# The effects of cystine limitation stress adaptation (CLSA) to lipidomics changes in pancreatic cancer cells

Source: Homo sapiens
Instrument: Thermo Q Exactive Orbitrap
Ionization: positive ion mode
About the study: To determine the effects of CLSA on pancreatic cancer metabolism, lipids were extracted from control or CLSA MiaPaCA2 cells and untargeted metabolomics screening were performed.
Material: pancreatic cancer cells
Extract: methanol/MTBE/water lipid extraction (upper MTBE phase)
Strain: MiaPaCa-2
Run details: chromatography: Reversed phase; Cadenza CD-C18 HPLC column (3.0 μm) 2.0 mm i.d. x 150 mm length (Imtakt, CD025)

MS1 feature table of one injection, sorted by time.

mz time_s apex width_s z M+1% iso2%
747.265 1271 1.6e6 14 - - -
184.073 1271 1.3e6 19 - - -
833.710 1271 1.1e6 11 - - -
186.901 1271 8.8e5 13 - - -
771.609 1273 3.2e6 14 - - -
852.647 1273 1.0e6 18 - - -
740.559 1274 5.7e5 10 - - -
782.568 1277 2.9e6 10 - - -
221.117 1277 1.3e6 32 - - -
251.185 1277 4.3e5 36 - - -
230.175 1277 3.9e5 13 - - -
721.527 1279 2.4e6 9 - - -
180.146 1279 2.2e6 12 - - -
821.710 1279 1.6e6 9 - - -
392.288 1279 1.5e6 364 - - -
807.694 1279 1.4e6 10 - - -
180.397 1279 5.2e5 12 - - -
742.573 1281 4.0e6 23 1 65 -
758.605 1281 3.6e6 15 1 61 -
745.622 1281 2.7e6 12 - - -
721.211 1281 1.7e6 12 - - -
316.176 1281 3.8e5 15 - - -
786.601 1284 3.4e6 18 1 48 -
803.663 1284 2.8e6 9 1 40 -
718.540 1284 1.1e6 18 - - -
346.223 1284 7.6e5 15 - - -
778.644 1284 6.6e5 9 - - -
246.134 1284 3.8e5 18 - - -
768.590 1286 5.5e6 13 1 42 -
864.647 1286 5.4e6 12 1 65 -
144.175 1286 4.3e6 74 1 14 -
810.637 1286 3.1e6 15 1 50 -
662.572 1286 3.0e6 13 1 44 -
784.585 1286 1.2e6 13 1 50 -
406.280 1286 1.2e6 11 - - -
390.285 1286 9.0e5 13 - - -
362.254 1286 8.8e5 21 - - -
390.249 1286 8.3e5 8 - - -
402.285 1286 7.8e5 8 - - -
360.238 1286 7.6e5 14 - - -
376.270 1286 7.2e5 14 - - -
432.296 1286 7.1e5 16 - - -
344.243 1286 6.8e5 21 - - -
388.269 1286 6.6e5 21 - - -
379.216 1286 4.9e5 29 - - -
180.138 1286 4.7e5 21 - - -
890.663 1288 1.7e6 14 - - -
418.280 1288 1.6e6 13 - - -
278.160 1288 1.5e6 18 - - -
572.525 1288 1.4e6 11 - - -
408.223 1288 9.9e5 14 - - -
376.233 1288 9.8e5 13 - - -
169.170 1288 9.3e5 15 - - -
304.175 1288 8.7e5 33 - - -
374.254 1288 8.6e5 16 - - -
436.254 1288 7.9e5 21 - - -
434.275 1288 7.1e5 16 - - -
216.160 1288 5.8e5 21 - - -
240.232 1288 5.7e5 18 - - -
735.661 1288 5.3e5 14 - - -
290.196 1288 5.0e5 18 - - -
378.249 1288 4.7e5 18 - - -
402.249 1288 3.6e5 15 - - -
636.556 1291 4.3e6 14 1 42 -
855.694 1291 1.5e6 11 - - -
706.537 1291 1.1e6 11 - - -
462.306 1291 1.1e6 16 - - -
784.622 1291 8.4e5 14 - - -
242.284 1291 3.3e5 18 - - -
822.637 1294 3.1e6 16 - - -
766.574 1294 1.9e6 14 - - -
836.614 1294 1.6e6 16 1 53 -
915.752 1294 8.9e5 11 - - -
830.590 1294 8.7e5 16 - - -
794.605 1294 8.4e5 16 - - -
548.504 1297 2.1e6 11 - - -
217.107 1297 9.7e5 81 - - -
364.197 1297 3.6e5 18 - - -
806.682 1299 1.6e6 10 - - -
726.541 1299 1.5e6 16 1 52 -
763.634 1299 8.7e5 21 - - -
141.139 1299 5.0e5 42 - - -
624.556 1302 4.2e6 13 1 40 -
850.669 1302 3.6e6 13 1 63 -
838.631 1302 3.1e6 10 1 57 -
805.679 1302 1.8e6 16 - - -
826.630 1302 1.1e6 10 - - -
1132.771 1302 9.0e5 23 - - -
758.606 1304 3.9e6 15 1 50 -
786.634 1304 1.9e6 10 - - -
348.202 1304 7.1e5 16 - - -
846.670 1304 6.9e5 23 - - -
944.702 1308 1.8e6 11 - - -
789.323 1308 1.6e6 20 - - -
688.587 1308 1.4e6 13 - - -
822.600 1310 4.4e6 13 1 45 -
889.737 1310 3.7e6 20 1 45 -
799.606 1310 2.5e6 21 2 74 -
197.152 1310 2.2e6 18 - - -
875.721 1310 2.0e6 17 - - -
